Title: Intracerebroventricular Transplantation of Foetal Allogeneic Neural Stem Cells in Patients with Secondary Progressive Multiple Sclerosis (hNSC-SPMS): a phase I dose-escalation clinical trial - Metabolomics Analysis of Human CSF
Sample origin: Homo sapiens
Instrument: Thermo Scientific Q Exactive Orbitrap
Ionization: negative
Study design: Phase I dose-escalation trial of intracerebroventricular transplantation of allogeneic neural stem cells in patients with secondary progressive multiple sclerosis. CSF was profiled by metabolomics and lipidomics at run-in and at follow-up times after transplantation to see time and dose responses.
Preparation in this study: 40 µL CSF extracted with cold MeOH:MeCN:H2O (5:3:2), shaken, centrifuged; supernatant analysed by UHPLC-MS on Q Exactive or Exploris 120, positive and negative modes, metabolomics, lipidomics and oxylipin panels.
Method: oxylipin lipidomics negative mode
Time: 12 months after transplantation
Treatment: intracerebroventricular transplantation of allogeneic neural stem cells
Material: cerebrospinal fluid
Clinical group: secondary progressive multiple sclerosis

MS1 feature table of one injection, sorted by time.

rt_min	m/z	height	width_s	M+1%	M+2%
0.59	254.9261	1.2e5	2	-	-
0.59	582.8790	1.0e5	2	-	-
0.59	328.9037	1.0e5	2	-	-
0.59	598.8529	1.0e5	2	-	-
0.59	261.9140	9.6e4	2	-	-
0.59	433.8749	9.2e4	2	-	-
0.59	530.8652	9.0e4	2	-	-
0.59	322.9137	8.7e4	2	-	-
0.59	650.8661	8.5e4	2	-	-
0.59	501.8629	8.1e4	2	-	-
0.59	569.8503	7.8e4	2	-	-
0.59	171.0014	6.4e4	2	-	-
0.59	398.8862	6.1e4	2	-	-
0.59	532.8678	6.1e4	5	-	-
0.59	288.9530	4.7e4	2	-	-
0.59	151.0113	4.6e4	1	-	-
0.59	142.9950	4.4e4	2	-	-
0.59	392.8950	3.6e4	4	-	-
0.60	360.9740	2.7e5	3	-	-
0.60	292.9867	2.5e5	3	-	-
0.60	496.9497	2.0e5	2	-	-
0.60	564.9372	2.0e5	2	-	-
0.60	704.8773	1.8e5	2	-	-
0.60	666.8408	1.1e5	2	-	-
0.60	239.0147	1.0e5	2	-	-
0.60	241.0915	9.1e4	3	-	-
0.60	465.8759	8.3e4	2	-	-
0.60	196.9711	7.4e4	2	-	-
0.60	734.8276	7.4e4	2	-	-
0.60	440.9227	7.2e4	2	-	-
0.60	669.8386	7.2e4	2	-	-
0.60	355.9590	6.8e4	2	-	-
0.60	601.8507	6.6e4	1	-	-
0.60	533.8639	5.0e4	2	-	-
0.60	371.9010	5.0e4	2	-	-
0.60	372.9349	4.9e4	2	-	-
0.60	316.0748	3.7e4	3	-	-
0.60	700.9123	1.5e5	2	-	-
0.60	304.9478	1.2e5	2	-	-
0.60	213.0848	1.1e5	3	-	-
0.60	768.8995	1.1e5	2	-	-
0.60	224.0314	9.2e4	3	-	-
0.60	603.9091	5.8e4	2	-	-
0.60	247.1200	5.5e4	35	-	-
0.60	508.9105	5.4e4	1	-	-
0.60	600.8542	4.7e4	2	-	-
0.60	423.9459	4.7e4	2	-	-
0.61	690.8793	2.4e5	1	-	-
0.61	646.9401	2.3e5	2	-	-
0.61	632.9248	2.1e5	2	-	-
0.61	400.9088	1.8e5	2	-	-
0.61	714.9273	1.5e5	2	-	-
0.61	782.9150	1.3e5	2	-	-
0.61	332.9218	1.2e5	2	-	-
0.61	314.9324	1.1e5	2	-	-
0.61	621.0101	8.4e4	2	-	-
0.61	240.0638	7.1e4	8	-	-
0.61	287.9705	6.0e4	5	-	-
0.61	198.0777	5.5e4	3	-	-
0.61	172.0507	4.5e4	3	-	-
0.61	727.8798	4.4e4	2	-	-
0.61	526.8657	1.0e5	2	-	-
0.61	249.3693	7.2e4	2	-	-
0.61	317.5354	6.1e4	2	-	-
0.62	322.9040	3.0e5	1	-	-
0.63	426.8300	2.8e5	1	-	-
0.63	716.6239	2.8e5	1	-	-
0.63	344.8802	2.8e5	1	-	-
0.63	660.6619	2.8e5	1	-	-
0.63	236.8560	2.5e5	4	-	-
0.63	176.8997	2.3e5	2	-	-
0.63	332.8544	2.2e5	2	-	-
0.63	282.9578	2.1e5	2	-	-
0.63	302.8465	1.7e5	1	-	-
0.63	294.8147	1.6e5	4	-	-
0.64	264.8669	2.7e5	5	-	-
0.64	213.0487	2.7e5	2	-	-
0.64	714.6271	2.7e5	1	-	-
0.64	334.8514	2.7e5	2	-	-
0.64	704.5990	2.6e5	2	-	-
0.64	476.7569	2.6e5	2	-	-
0.64	342.9132	2.5e5	2	-	-
0.64	274.9263	2.3e5	7	-	-
0.64	292.8527	2.1e5	2	-	-
0.64	764.5543	2.1e5	1	-	-
0.64	398.8748	2.0e5	1	-	-
0.64	273.9596	2.0e5	1	-	-
0.64	718.6203	1.9e5	1	-	-
0.64	594.6715	1.8e5	2	-	-
0.64	308.0986	1.8e5	3	-	-
0.64	274.9563	1.8e5	2	-	-
0.64	350.8111	1.7e5	2	-	-
0.64	214.9699	1.7e5	1	-	-
0.64	270.9799	1.7e5	2	-	-
0.64	292.8178	1.7e5	4	-	-
0.64	516.7888	1.6e5	2	-	-
0.64	604.6531	1.5e5	1	-	-
0.64	766.5510	1.4e5	1	-	-
0.64	244.9636	1.2e5	2	-	-
0.64	266.8640	2.7e5	6	-	-
